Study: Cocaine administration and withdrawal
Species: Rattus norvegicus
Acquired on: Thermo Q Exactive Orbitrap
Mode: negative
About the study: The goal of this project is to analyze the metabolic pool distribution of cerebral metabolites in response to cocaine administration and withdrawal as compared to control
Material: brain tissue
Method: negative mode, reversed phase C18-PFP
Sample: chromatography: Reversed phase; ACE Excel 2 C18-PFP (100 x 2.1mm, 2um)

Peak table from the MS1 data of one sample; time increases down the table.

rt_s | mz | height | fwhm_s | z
32 | 356.0 | 8.1e3 | 2 | -
32 | 380.0 | 1.3e4 | 2 | 1
32 | 291.1 | 7.3e3 | 3 | 1
32 | 339.1 | 6.2e3 | 3 | -
33 | 340.0 | 1.6e4 | 2 | -
33 | 298.0 | 2.4e4 | 2 | -
33 | 205.0 | 2.1e4 | 2 | 1
33 | 304.1 | 2.1e4 | 2 | 1
33 | 127.0 | 1.3e4 | 3 | -
33 | 167.0 | 1.2e4 | 2 | 1
33 | 290.1 | 9.3e3 | 5 | -
33 | 191.1 | 6.6e3 | 2 | -
34 | 579.0 | 2.1e4 | 2 | 1
34 | 185.0 | 1.5e4 | 2 | -
34 | 312.9 | 1.2e4 | 2 | -
35 | 133.1 | 3.3e4 | 2 | -
35 | 282.1 | 3.1e4 | 8 | -
35 | 528.7 | 2.8e4 | 4 | -
35 | 153.0 | 1.6e4 | 2 | -
35 | 103.0 | 1.5e4 | 4 | -
35 | 139.0 | 9.4e3 | 2 | -
35 | 236.0 | 8.0e3 | 3 | -
35 | 231.2 | 7.5e3 | 4 | -
35 | 417.0 | 6.6e3 | 3 | -
35 | 129.1 | 3.4e4 | 3 | -
35 | 601.0 | 3.3e4 | 2 | 1
35 | 289.1 | 3.0e4 | 5 | -
35 | 199.1 | 2.7e4 | 3 | -
35 | 386.9 | 2.5e4 | 2 | 1
35 | 161.1 | 2.5e4 | 3 | -
35 | 372.0 | 2.3e4 | 2 | -
35 | 115.0 | 2.2e4 | 3 | -
35 | 130.1 | 1.7e4 | 2 | -
35 | 570.6 | 1.1e4 | 3 | -
35 | 552.8 | 8.7e3 | 2 | -
35 | 155.1 | 7.5e3 | 3 | -
35 | 299.0 | 6.8e3 | 3 | -
35 | 631.9 | 6.2e3 | 4 | 1
36 | 629.7 | 2.7e4 | 2 | -
36 | 593.7 | 2.4e4 | 3 | -
36 | 312.0 | 2.1e4 | 6 | -
36 | 232.1 | 2.0e4 | 3 | -
36 | 727.7 | 1.0e4 | 1 | -
36 | 85.1 | 9.7e3 | 3 | -
36 | 447.0 | 9.1e3 | 2 | -
36 | 590.0 | 7.0e3 | 3 | -
36 | 445.8 | 5.8e3 | 2 | -
36 | 378.0 | 3.7e4 | 2 | -
36 | 855.7 | 3.6e4 | 2 | -
36 | 856.8 | 3.4e4 | 6 | -
36 | 813.7 | 3.0e4 | 2 | -
36 | 538.8 | 2.8e4 | 2 | -
36 | 819.7 | 2.8e4 | 6 | -
36 | 476.9 | 2.7e4 | 6 | -
36 | 812.7 | 2.7e4 | 2 | -
36 | 672.8 | 2.6e4 | 2 | -
36 | 518.2 | 2.6e4 | 4 | -
36 | 573.8 | 2.6e4 | 2 | -
36 | 592.9 | 2.0e4 | 5 | -
36 | 580.9 | 2.0e4 | 2 | -
36 | 821.1 | 1.6e4 | 3 | -
36 | 925.1 | 1.5e4 | 2 | -
36 | 313.0 | 1.4e4 | 2 | -
36 | 451.9 | 1.2e4 | 1 | -
36 | 638.8 | 1.2e4 | 2 | -
36 | 453.3 | 9.0e3 | 4 | -
36 | 911.7 | 8.0e3 | 2 | -
36 | 901.8 | 6.1e3 | 2 | -
36 | 932.7 | 5.9e3 | 1 | -
36 | 843.7 | 3.4e4 | 2 | -
36 | 127.2 | 2.9e4 | 2 | -
36 | 886.9 | 2.8e4 | 5 | -
36 | 941.7 | 2.7e4 | 2 | -
36 | 623.8 | 2.7e4 | 2 | -
36 | 799.8 | 2.6e4 | 3 | -
36 | 111.1 | 2.3e4 | 2 | -
36 | 984.7 | 2.3e4 | 2 | -
36 | 933.9 | 2.2e4 | 2 | -
36 | 778.9 | 2.1e4 | 6 | 1
36 | 961.7 | 1.9e4 | 4 | -
36 | 905.8 | 1.9e4 | 2 | -
36 | 703.9 | 1.7e4 | 3 | -
36 | 996.3 | 1.6e4 | 3 | -
36 | 681.2 | 1.5e4 | 3 | -
36 | 723.0 | 1.3e4 | 2 | -
36 | 919.9 | 1.1e4 | 1 | -
36 | 835.1 | 9.0e3 | 2 | -
36 | 949.8 | 8.5e3 | 1 | -
36 | 743.1 | 7.5e3 | 2 | -
37 | 463.2 | 3.7e4 | 2 | -
37 | 484.0 | 3.6e4 | 1 | -
37 | 797.8 | 3.6e4 | 2 | -
37 | 659.0 | 3.6e4 | 2 | -
37 | 801.9 | 3.5e4 | 2 | -
37 | 849.9 | 3.5e4 | 2 | -
37 | 839.9 | 3.4e4 | 2 | -
37 | 193.1 | 3.1e4 | 2 | -
37 | 886.0 | 3.1e4 | 2 | -
37 | 610.8 | 2.9e4 | 1 | -
37 | 477.9 | 2.6e4 | 2 | -
37 | 765.0 | 2.6e4 | 2 | -
37 | 937.8 | 2.2e4 | 2 | -
37 | 976.9 | 2.1e4 | 2 | -
37 | 148.1 | 2.0e4 | 4 | -
37 | 160.1 | 1.7e4 | 3 | -
37 | 228.1 | 1.6e4 | 3 | -
37 | 928.4 | 1.5e4 | 2 | -
37 | 994.9 | 1.1e4 | 2 | -
37 | 755.2 | 9.2e3 | 2 | -
37 | 964.9 | 9.2e3 | 2 | -
37 | 515.8 | 3.7e4 | 2 | -
37 | 730.8 | 3.3e4 | 4 | -
37 | 688.9 | 3.1e4 | 2 | -
37 | 829.9 | 3.0e4 | 5 | -
37 | 929.8 | 1.9e4 | 2 | 1
37 | 725.0 | 1.7e4 | 6 | -
37 | 176.1 | 1.4e4 | 3 | -
37 | 896.8 | 1.0e4 | 2 | -
37 | 254.2 | 9.0e3 | 3 | -
37 | 888.9 | 7.7e3 | 2 | -
37 | 396.2 | 5.4e3 | 4 | -
38 | 447.8 | 3.2e4 | 4 | -
38 | 309.2 | 3.0e4 | 2 | -
38 | 328.1 | 2.9e4 | 4 | -
38 | 449.9 | 2.4e4 | 3 | -
38 | 976.3 | 2.2e4 | 4 | -
38 | 182.1 | 2.1e4 | 2 | -
38 | 844.8 | 1.6e4 | 4 | -
38 | 413.0 | 1.6e4 | 4 | -
38 | 307.2 | 3.8e4 | 4 | -
38 | 224.0 | 3.4e4 | 3 | -
38 | 320.0 | 3.3e4 | 3 | -
38 | 784.7 | 3.1e4 | 2 | -
38 | 330.0 | 2.9e4 | 5 | -
38 | 807.0 | 2.8e4 | 4 | -
38 | 735.8 | 2.6e4 | 3 | -
38 | 767.9 | 2.5e4 | 3 | -
38 | 750.1 | 2.4e4 | 3 | -
38 | 464.9 | 2.3e4 | 3 | -
38 | 822.0 | 2.2e4 | 3 | -
38 | 428.8 | 2.2e4 | 4 | -
38 | 673.7 | 2.2e4 | 3 | -
38 | 645.9 | 2.1e4 | 3 | -
38 | 931.7 | 2.1e4 | 2 | -
38 | 272.0 | 2.1e4 | 2 | -
38 | 230.1 | 2.0e4 | 2 | -
38 | 266.2 | 1.9e4 | 4 | -
38 | 650.0 | 1.9e4 | 4 | -
38 | 680.8 | 1.7e4 | 4 | -
38 | 273.0 | 1.6e4 | 5 | -
38 | 547.5 | 1.6e4 | 3 | -
38 | 871.6 | 1.6e4 | 4 | -
38 | 480.9 | 1.6e4 | 5 | -
38 | 479.9 | 1.5e4 | 2 | -
38 | 485.0 | 1.3e4 | 4 | -
39 | 908.9 | 3.6e4 | 4 | -
39 | 382.0 | 3.6e4 | 4 | -
39 | 472.9 | 3.3e4 | 3 | -
39 | 377.0 | 3.1e4 | 3 | -
39 | 912.8 | 3.1e4 | 3 | 1
39 | 126.0 | 3.1e4 | 2 | -
39 | 948.0 | 3.0e4 | 4 | -
39 | 877.9 | 3.0e4 | 3 | -
39 | 457.9 | 2.9e4 | 3 | -
39 | 851.8 | 2.9e4 | 3 | -
39 | 666.1 | 2.8e4 | 2 | -
39 | 448.8 | 2.8e4 | 3 | -
39 | 814.9 | 2.7e4 | 4 | -
39 | 826.0 | 2.7e4 | 4 | -
39 | 598.2 | 2.7e4 | 2 | -
39 | 355.1 | 2.6e4 | 3 | -
39 | 644.2 | 2.6e4 | 3 | -
39 | 846.2 | 2.6e4 | 3 | -
39 | 719.8 | 2.5e4 | 2 | -
39 | 510.9 | 2.5e4 | 3 | -
39 | 532.9 | 2.5e4 | 3 | -
39 | 932.5 | 2.4e4 | 3 | -
39 | 686.8 | 2.4e4 | 2 | -
39 | 738.9 | 2.4e4 | 3 | -
39 | 826.9 | 2.4e4 | 3 | -
39 | 542.9 | 2.4e4 | 3 | -
39 | 884.9 | 2.4e4 | 5 | -
39 | 678.9 | 2.3e4 | 4 | -
39 | 862.9 | 2.3e4 | 6 | 1
39 | 794.5 | 2.3e4 | 3 | -
39 | 902.7 | 2.3e4 | 4 | -
39 | 716.9 | 2.3e4 | 2 | -
39 | 817.8 | 2.3e4 | 3 | 1
39 | 575.9 | 2.3e4 | 4 | -
39 | 671.0 | 2.2e4 | 2 | -
39 | 476.1 | 2.2e4 | 2 | -
39 | 636.1 | 2.1e4 | 2 | -
39 | 973.0 | 2.1e4 | 3 | 1
39 | 614.0 | 2.1e4 | 3 | -
39 | 439.9 | 2.0e4 | 2 | -
39 | 770.8 | 2.0e4 | 6 | -
39 | 489.8 | 2.0e4 | 3 | -
39 | 938.6 | 2.0e4 | 4 | -
39 | 771.9 | 2.0e4 | 5 | -
39 | 748.0 | 2.0e4 | 3 | -
